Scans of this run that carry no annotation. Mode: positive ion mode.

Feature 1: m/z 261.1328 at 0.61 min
high, 25-100%: 261.1321
mid, 5-25%: 89.0563,127.8913,158.0808,166.0808,201.0570,216.1241,233.0705,243.1325
low, 0-5%: 92.9012,115.0374,132.1030,164.9975,197.1377,208.0464,229.9518,241.0131,256.8944

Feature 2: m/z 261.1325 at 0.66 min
high, 25-100%: 261.1330
mid, 5-25%: 86.0980,93.0676,129.0509,142.9763,170.0652,190.0492,198.1174,206.9859,210.0952,218.9233,219.0644,241.0021,243.1267,259.1064,259.2560
low, 0-5%: 209.9258,255.0061

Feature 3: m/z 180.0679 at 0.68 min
high, 25-100%: 105.0346,155.9795
mid, 5-25%: 77.0355,95.0469,120.9245,135.0534,140.0391,153.9519,155.0390,157.9782,165.0558,175.0292,175.9856,180.0654
low, 0-5%: 105.0804

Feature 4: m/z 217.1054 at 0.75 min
high, 25-100%: 217.1045
mid, 5-25%: 103.0573,135.1196,151.9390,167.9875,173.1218,178.0064,178.9715,211.0106
low, 0-5%: 207.0298

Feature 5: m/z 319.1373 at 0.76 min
high, 25-100%: 319.1393
mid, 5-25%: 80.0560,102.0701,103.0949,105.0343,133.0842,295.0303,303.1413
low, 0-5%: 84.9583,136.0991,164.0997,188.0793,190.1274,259.0953,270.0303,288.1012,297.0178,311.0752

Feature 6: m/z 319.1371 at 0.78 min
high, 25-100%: 319.1351
mid, 5-25%: 89.0634,124.0812,128.1070,145.0821,173.0968,177.1184,206.0026,207.0082,225.9124,228.0179,229.0075,236.8778,243.1045,251.9650,253.0126,302.1277,311.1593

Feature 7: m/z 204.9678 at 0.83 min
high, 25-100%: 146.0609,188.0715
mid, 5-25%: 117.0678,118.0711,130.9435,140.0007,140.9864,143.0756,144.0853,147.0672,159.1029,159.1284,161.0643,166.9224,175.9960,181.0177,181.9493,189.0525

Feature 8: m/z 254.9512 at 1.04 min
high, 25-100%: 203.9425,213.9236,231.9331
mid, 5-25%: 93.0712,113.1343,137.1201,156.0942,175.0956,177.1120,195.1008,195.1374,204.9511,212.9505,214.9249,215.8607,226.9935,231.0004,231.0298

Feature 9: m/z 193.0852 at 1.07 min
high, 25-100%: 193.0841
mid, 5-25%: 89.0575,107.0492,117.0928,117.8542,133.0509,134.0652,135.0465,139.0836,150.0915,155.9745,163.0373,168.9377,169.9774,170.0477,188.9749
low, 0-5%: 135.1217

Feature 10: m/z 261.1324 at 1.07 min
high, 25-100%: 261.1323
mid, 5-25%: 120.0823,132.0866,140.8765,147.0712,192.9125,255.9109

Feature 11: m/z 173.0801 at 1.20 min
high, 25-100%: 148.9801,150.0126,173.0800
mid, 5-25%: 79.0530,84.9607,125.9607,130.9640,149.9410,150.9323
low, 0-5%: 131.9268

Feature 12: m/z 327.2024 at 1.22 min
high, 25-100%: 89.0575,133.0871,285.2794,327.1997
mid, 5-25%: 81.0690,105.0438,134.0909,151.1123,153.0727,169.1877,177.1150,252.0939,275.2608,280.9944,282.0431,289.0631,302.8592,309.2734

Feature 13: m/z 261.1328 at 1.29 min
high, 25-100%: 261.1326
mid, 5-25%: 77.0391,84.0823,143.9815,169.0882,190.8786,197.9126,215.0874,218.9581,229.9411,231.2486

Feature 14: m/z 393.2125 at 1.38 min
high, 25-100%: 393.2137
mid, 5-25%: 83.0878,100.9908,122.9776,146.0034,150.0947,165.0019,167.0540,189.0012,196.0498,199.0044,257.9932,282.7972,325.1470,331.0789,332.8284,347.1883,349.8676

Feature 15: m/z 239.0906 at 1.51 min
high, 25-100%: 89.0592,214.9278,239.0906
mid, 5-25%: 81.0687,95.0878,97.0932,130.9796,134.0973,163.0772,177.1205,181.9093,188.9237,221.0574,236.7514

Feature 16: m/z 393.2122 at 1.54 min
high, 25-100%: 347.1884,393.2101
mid, 5-25%: 128.9991,151.9829,167.0390,180.0539,193.1119,243.9920,257.0459,267.0317,283.2592,288.8680,329.1760,339.8012,348.1944,362.9241,365.2001,391.1986

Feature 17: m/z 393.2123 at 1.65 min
high, 25-100%: 393.2080
mid, 5-25%: 105.0661,149.0218,179.0104,215.0375,222.8858,251.8305,289.1203,301.8265,346.2000,347.1926,353.9183,356.8399,356.9308,373.8855
low, 0-5%: 167.0535,296.0475,365.1992

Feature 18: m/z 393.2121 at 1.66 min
high, 25-100%: 393.2111
mid, 5-25%: 149.0226,183.0136,203.8443,320.8779,347.1871,354.9532
low, 0-5%: 139.0131,140.9833,147.1130,207.0636,282.0858,311.1845,326.1470,327.1525,348.1865,365.1925,372.0402

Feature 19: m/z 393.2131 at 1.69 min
high, 25-100%: 393.2100
mid, 5-25%: 81.0351,139.9945,149.0248,169.1996,177.0406,187.0434,212.0036,250.1315,262.8266,329.1699,363.2118,363.8727,369.1706,375.8545,391.1984
low, 0-5%: 239.0857,276.1387

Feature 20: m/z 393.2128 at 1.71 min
high, 25-100%: 393.2108
mid, 5-25%: 121.1045,144.0650,149.0240,182.1158,218.1049,281.1714,284.1194,299.1457,302.9744,321.8812,339.8097,345.1569,347.1818,348.1906,358.1211,391.1309,391.2047

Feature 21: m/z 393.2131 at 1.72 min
high, 25-100%: 393.2092
mid, 5-25%: 278.0997,347.1889
low, 0-5%: 105.0692,149.0285,153.0348,187.0870,214.0193,266.9963,270.0866,273.1060,340.8580,365.2011,386.9480

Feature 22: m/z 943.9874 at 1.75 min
high, 25-100%: 943.9915
mid, 5-25%: 243.9468,319.0939,332.9085,351.1726,368.8299,421.7751,458.8405,512.9884,549.7294,592.6807,623.2630,685.4438,744.7784,788.7924,801.6115,830.4510,912.2695

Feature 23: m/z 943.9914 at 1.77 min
high, 25-100%: 943.9934
mid, 5-25%: 83.0251,411.1664,450.7385,463.1412,553.3115,563.2328,675.8255,705.7128,711.2912,716.8448,773.6885,822.4154,824.7964,846.4757

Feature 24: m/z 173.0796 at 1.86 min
high, 25-100%: 84.9590,150.0170,173.0784
mid, 5-25%: 88.9573,108.9167,112.9544,126.9221,131.9276,131.9497,132.0050,147.0627,148.9803,155.0765,167.9467

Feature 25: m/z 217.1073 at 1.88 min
high, 25-100%: 217.1059
mid, 5-25%: 84.9570,89.0585,111.0435,139.0530,155.0703,174.9521,191.0265,192.9638,198.9164
low, 0-5%: 173.0865,182.0355,185.9313

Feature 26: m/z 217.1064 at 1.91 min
high, 25-100%: 217.1062
mid, 5-25%: 92.9007,132.9627,154.9374,155.0707,173.0782,174.9530,176.9237,190.1394,193.9533,200.0957

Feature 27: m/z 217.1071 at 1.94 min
high, 25-100%: 217.1084
mid, 5-25%: 111.0496,127.0743,149.9967,153.0978,173.9935,184.1041,194.9481,198.9360
low, 0-5%: 174.0746

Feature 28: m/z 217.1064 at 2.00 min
high, 25-100%: 217.1058
mid, 5-25%: 111.0517,133.9059,155.0722,163.0360,165.0140,176.9839,186.9379,199.1016,212.9526

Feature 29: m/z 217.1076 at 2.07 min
high, 25-100%: 217.1061
mid, 5-25%: 83.0490,97.0653,97.9936,100.9935,102.0241,116.0511,155.0753,173.0796,173.9975,187.9433,212.9531,214.9561
low, 0-5%: 101.0371,202.2366

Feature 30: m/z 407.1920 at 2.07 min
high, 25-100%: 407.1866
mid, 5-25%: 121.1005,218.0803,264.9743,275.8275,309.0363,321.2061,323.3304,327.8528,337.1957,339.2134,339.8161,349.1817,354.0306,357.2289,360.8976,361.9733,387.1828

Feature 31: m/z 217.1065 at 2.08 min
high, 25-100%: 217.1064
mid, 5-25%: 79.0552,89.0624,98.0671,98.9845,131.9532,153.9411,157.0857,161.0961,168.9314,169.9516,171.9054,173.0830,193.9893

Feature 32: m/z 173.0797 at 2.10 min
high, 25-100%: 173.0789
mid, 5-25%: 84.9606,102.9750,110.9158,115.0228,122.0200,131.9319,136.0566,136.9330,148.9742,149.9815,150.0092,158.0053,167.9756,168.0340

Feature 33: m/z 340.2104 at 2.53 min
high, 25-100%: 89.0611,133.0863,177.1143
mid, 5-25%: 80.0554,87.0441,90.0664,102.0685,124.0832,134.0926,146.0944,338.1788
low, 0-5%: 93.0709,107.0690,111.0742,155.1039,164.1044,203.1313,221.1459

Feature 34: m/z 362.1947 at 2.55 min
high, 25-100%: 89.0608,133.0863,362.1920
mid, 5-25%: 80.0553,124.0804,177.1127,359.6881
low, 0-5%: 87.0435,90.0629,102.0681,111.0756,129.9762,146.0948,155.1018,166.0894,239.1523,277.0943,360.1830

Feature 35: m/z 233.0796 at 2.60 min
high, 25-100%: 233.0782
mid, 5-25%: 95.0863,104.9981,151.1109,155.1509,172.0782,186.1823,215.1255
low, 0-5%: 88.0734,161.1005,173.1181,215.1840

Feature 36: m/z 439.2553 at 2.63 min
high, 25-100%: 89.0601,133.0862,144.0782,166.0930,177.1124
mid, 5-25%: 102.0689,124.0807,134.0900,155.1002,175.0978,188.1041,221.1393,283.1802,437.2373
low, 0-5%: 80.0554,103.0394,178.1164,287.1528

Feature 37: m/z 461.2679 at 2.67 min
high, 25-100%: 89.0605,133.0882,166.0920,177.1129
mid, 5-25%: 87.0466,102.0692,107.0726,117.0941,131.0736,144.0778,155.0985,175.0955,188.1041,210.1179,221.1412
low, 0-5%: 124.0806,178.1193,283.1739

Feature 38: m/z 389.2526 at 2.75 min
high, 25-100%: 387.1996,389.2517
mid, 5-25%: 89.0604,133.0862
low, 0-5%: 80.0571,99.0854,123.0818,123.1118,124.0825,134.0904,147.0707,151.0827,174.1850,177.1135,269.1212,317.3805,353.2322,381.2035

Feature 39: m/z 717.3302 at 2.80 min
high, 25-100%: 714.4009,717.3328
mid, 5-25%: 89.0598,133.0857,177.1145,714.9050,715.3999
low, 0-5%: 80.0548,87.0433,124.0816,155.1006,178.1171,199.1262,219.1246,221.1398,243.1507,713.3868,713.4306

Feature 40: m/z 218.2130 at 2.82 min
high, 25-100%: 218.2146
mid, 5-25%: 156.1736,194.9455
low, 0-5%: 84.0914,120.0440,125.0583,133.9686,135.0663,168.9191,200.2015,205.0491

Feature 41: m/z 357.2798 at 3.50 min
high, 25-100%: 147.1208,339.2706,355.2627,357.2781
mid, 5-25%: 81.0709,98.9853,115.0731,120.0903,137.1288,145.1030,149.1340,161.1342,163.1496,179.1464,201.1638,239.1635,289.2322,331.1970

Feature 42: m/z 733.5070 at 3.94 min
high, 25-100%: 357.2794,358.2846
mid, 5-25%: 133.0881,147.1214,161.1341,203.1795,247.1710,339.2748,355.2635,359.2876,373.2721,374.2779
low, 0-5%: 135.1200,145.0996,171.1202,173.1343,356.2675,373.2484

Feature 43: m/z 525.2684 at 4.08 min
high, 25-100%: 523.2898,525.2695
mid, 5-25%: 343.2232,463.2669,465.2449,466.2508
low, 0-5%: 79.0561,102.0722,105.0719,121.0988,133.0853,133.1046,161.1360,177.1198,203.1774,345.2052,403.2512,405.2292

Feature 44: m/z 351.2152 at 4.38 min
high, 25-100%: 291.1985,349.1795,351.2151
mid, 5-25%: 84.0810,85.1026,89.0590,96.0875,128.0663,134.9995,151.1544,200.1668,222.1461,231.1800,263.1353,264.2813,275.2087,292.2007,293.1798

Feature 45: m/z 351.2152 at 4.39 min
high, 25-100%: 351.2140
mid, 5-25%: 81.0703,89.0599,144.0993,145.1007,151.1251,151.1463,157.1020,162.9496,189.1656,195.1234,210.1995,223.0711,256.1658,260.1649,291.1942,292.1943,349.2639

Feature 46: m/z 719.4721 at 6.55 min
high, 25-100%: 311.2956,717.4753,719.4725
low, 0-5%: 87.0443,89.0576,155.1002,312.3026,556.4518,659.4722,660.4733

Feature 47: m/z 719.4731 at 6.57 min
high, 25-100%: 717.4774,719.4709
mid, 5-25%: 311.2966
low, 0-5%: 87.0433,108.0898,175.1324,556.4586,557.4517,659.4699,660.4789

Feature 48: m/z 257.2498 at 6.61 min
high, 25-100%: 85.1027,89.0611,101.0613,103.0774,135.1150,219.2168,257.2478
mid, 5-25%: 95.0847,97.1029,101.0869,115.1160,117.0756,139.1091,140.1145,153.1305,159.1367,195.1759,201.1858

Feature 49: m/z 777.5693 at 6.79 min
high, 25-100%: 777.5686
mid, 5-25%: 775.5176
low, 0-5%: 89.0598,133.0848,177.1135,311.2956,397.3813,539.4068,600.4324,659.4549,719.4820,773.6200,774.6238,775.6273

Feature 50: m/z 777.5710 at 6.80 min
high, 25-100%: 777.5687
mid, 5-25%: 775.5167
low, 0-5%: 89.0606,109.1006,133.0876,135.0951,310.2859,599.4283,659.4575,756.5919,773.6133,774.5449,774.6202

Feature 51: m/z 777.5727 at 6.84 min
high, 25-100%: 775.5194,777.5725
low, 0-5%: 87.0449,131.0873,133.0863,134.0929,135.1166,141.0717,177.1672,221.1429,311.2946,539.4261,599.4256,659.4536,719.4747,756.5924,773.6143,774.6355

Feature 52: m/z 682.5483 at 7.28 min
high, 25-100%: 339.3278
mid, 5-25%: 311.2963,340.3294,665.5237,679.4794,680.4796,682.5490
low, 0-5%: 89.0593,133.0876,177.1140,341.3345,471.4055,666.5243

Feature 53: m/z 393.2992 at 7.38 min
high, 25-100%: 149.0247,393.2984
mid, 5-25%: 113.1343,150.0279,167.0341,391.2977
low, 0-5%: 81.0711,121.0304,133.1042,281.1722,343.3339

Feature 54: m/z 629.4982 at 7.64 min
high, 25-100%: 629.4976
low, 0-5%: 84.0906,93.0700,145.1231,147.1398,154.0850,156.0978,175.1210,189.1433,191.1887,272.2609,358.3285,377.2157,378.2431,433.3955,609.8632,626.4857,627.4770

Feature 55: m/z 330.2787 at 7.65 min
high, 25-100%: 314.2467,330.2772
mid, 5-25%: 119.0933,167.1455,173.1016,174.0938,196.9680,232.1728,254.2812,269.2914,284.1976,298.2177,300.2336,315.2540
low, 0-5%: 230.1622,258.1834,283.1796,312.3287

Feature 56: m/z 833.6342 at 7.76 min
high, 25-100%: 311.2952,833.6338
mid, 5-25%: 283.2653,397.3459,829.6933
low, 0-5%: 87.0433,98.9847,117.0931,185.0981,312.3000,355.9449,395.3362,396.3380,398.3507,513.4683,830.5800,830.6849,831.6180

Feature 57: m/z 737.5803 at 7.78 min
high, 25-100%: 367.3595,368.3631
mid, 5-25%: 89.0612,262.2565
low, 0-5%: 95.0850,98.9864,115.0744,133.0858,134.0887,143.1071,177.1140,227.2010,311.2992,369.3549,411.3847,562.5206,734.4927,737.5781

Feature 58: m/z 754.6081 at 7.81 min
high, 25-100%: 367.3567,754.6133
mid, 5-25%: 95.0870,98.9859,117.0856,135.1170,177.1114,368.3640,369.3535,737.5208,737.5909
low, 0-5%: 89.0605,130.0955,133.0878,171.1421,184.1321,430.3464,752.6160

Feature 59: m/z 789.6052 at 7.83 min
high, 25-100%: 789.6080
low, 0-5%: 93.0718,98.9855,99.0832,101.0965,117.0927,145.1228,175.1290,233.1745,283.2627,285.3041,297.2778,311.2964,312.2992,354.3775,785.6523,786.6643,787.6574

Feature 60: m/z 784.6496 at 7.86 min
high, 25-100%: 784.6520
mid, 5-25%: 89.0600,99.0792,115.0777,121.1012,133.0876,145.1236,161.1324,175.1306,177.1132,189.1476,233.1754,311.2918,354.3720,782.5576,782.6188
low, 0-5%: 101.1007,283.2681

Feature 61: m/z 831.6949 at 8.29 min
high, 25-100%: 283.2646,311.2959
mid, 5-25%: 284.2686,312.2979
low, 0-5%: 313.3015,399.3653

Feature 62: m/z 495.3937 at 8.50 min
high, 25-100%: 98.9860
mid, 5-25%: 95.0893,111.1137,116.9981,267.1715
low, 0-5%: 85.1036,89.0582,99.1155,145.0939,152.1548,189.1599,257.2248,365.2996,435.3555,435.3882,492.4326,493.2336,493.4395

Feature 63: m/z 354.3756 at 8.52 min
high, 25-100%: 354.3727
mid, 5-25%: 97.1038,102.0888,131.0889,133.0860,159.1173,165.1077,183.1127
low, 0-5%: 127.0540,144.1422,213.1540,309.1630,341.2904

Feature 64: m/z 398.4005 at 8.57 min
high, 25-100%: 398.4057
mid, 5-25%: 81.0692,83.0867,97.0994,111.0830,111.1179,125.0943,139.1133,141.1637,161.0959,189.1313,213.1696,216.1849,261.2320,363.3626,380.4029,381.3526,396.3374

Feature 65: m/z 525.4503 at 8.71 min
high, 25-100%: 525.4477
mid, 5-25%: 97.1030,98.9849,250.2539,251.2583,522.6035
low, 0-5%: 91.0571,96.0890,123.1162,153.0679,264.2738,269.0077,270.2032,398.3209,485.3869,494.0669,505.4641,523.4965

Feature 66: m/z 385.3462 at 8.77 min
high, 25-100%: 385.3434
mid, 5-25%: 97.0664,109.0651,109.1006,110.0620,121.1041,129.0726,133.0950,144.0854,145.1008,151.1149,163.1322,321.3131,338.3406,367.3062,367.3322,383.3335,383.3712

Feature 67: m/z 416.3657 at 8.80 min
high, 25-100%: 151.0761,416.3673
mid, 5-25%: 122.0723,123.0804,150.0683,152.0835,177.0929,191.1082,205.1236
low, 0-5%: 96.0921,131.0879,135.0810,138.0700,149.0993,163.0761,192.1095,387.3279,414.3807

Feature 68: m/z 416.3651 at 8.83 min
high, 25-100%: 151.0766,416.3660
mid, 5-25%: 123.0807,150.0665,152.0828,177.0915,191.1067,205.1220
low, 0-5%: 81.0698,85.1017,137.0597,158.0755,164.0862,176.0828,178.0951,192.1175,387.3210,414.3962

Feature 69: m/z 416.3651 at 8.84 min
high, 25-100%: 151.0766,191.1083,416.3658
mid, 5-25%: 150.0679,152.0823,177.0896,414.3825
low, 0-5%: 95.0858,123.0807,127.1522,137.0605,149.0976,176.0850,179.1022,192.1087,205.1210,219.1404,413.3928

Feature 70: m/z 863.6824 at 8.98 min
high, 25-100%: 227.2025,255.2333,283.2645
mid, 5-25%: 256.2352,284.2653,311.2950
low, 0-5%: 312.2999,533.2578

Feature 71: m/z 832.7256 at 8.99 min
high, 25-100%: 283.2635,832.7244
mid, 5-25%: 311.2953,312.2988
low, 0-5%: 87.0480,96.8654,111.1169,117.0883,133.0918,156.1089,281.1068,284.2665,327.2885,349.2557,828.6064,829.6035,829.6464,830.6107

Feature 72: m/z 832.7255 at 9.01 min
high, 25-100%: 311.2965,832.7241
mid, 5-25%: 283.2641
low, 0-5%: 117.0964,151.0780,175.1302,233.1819,255.2307,265.2658,284.2645,291.1722,312.3011,399.3559,563.3892,632.5935,668.6074,829.6172,830.6334

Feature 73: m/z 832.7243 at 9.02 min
high, 25-100%: 283.2649,832.7238
mid, 5-25%: 117.0937,255.2312,311.2953,312.3015,829.6172,830.6235
low, 0-5%: 87.0407,135.1083,144.1062,168.7881,233.1783,256.2363,284.2604,464.3434,574.7616,816.6043

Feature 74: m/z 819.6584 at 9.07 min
high, 25-100%: 255.2327,283.2639
mid, 5-25%: 227.2022,256.2356,284.2664,311.2954
low, 0-5%: 228.2039,257.2383,285.2707,312.3033

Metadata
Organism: Homo sapiens
Acquired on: maXis
Preparation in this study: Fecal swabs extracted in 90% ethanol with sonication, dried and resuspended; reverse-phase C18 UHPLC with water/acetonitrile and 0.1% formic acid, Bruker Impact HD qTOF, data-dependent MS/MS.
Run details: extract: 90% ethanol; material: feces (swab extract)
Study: AMG 500 09202016
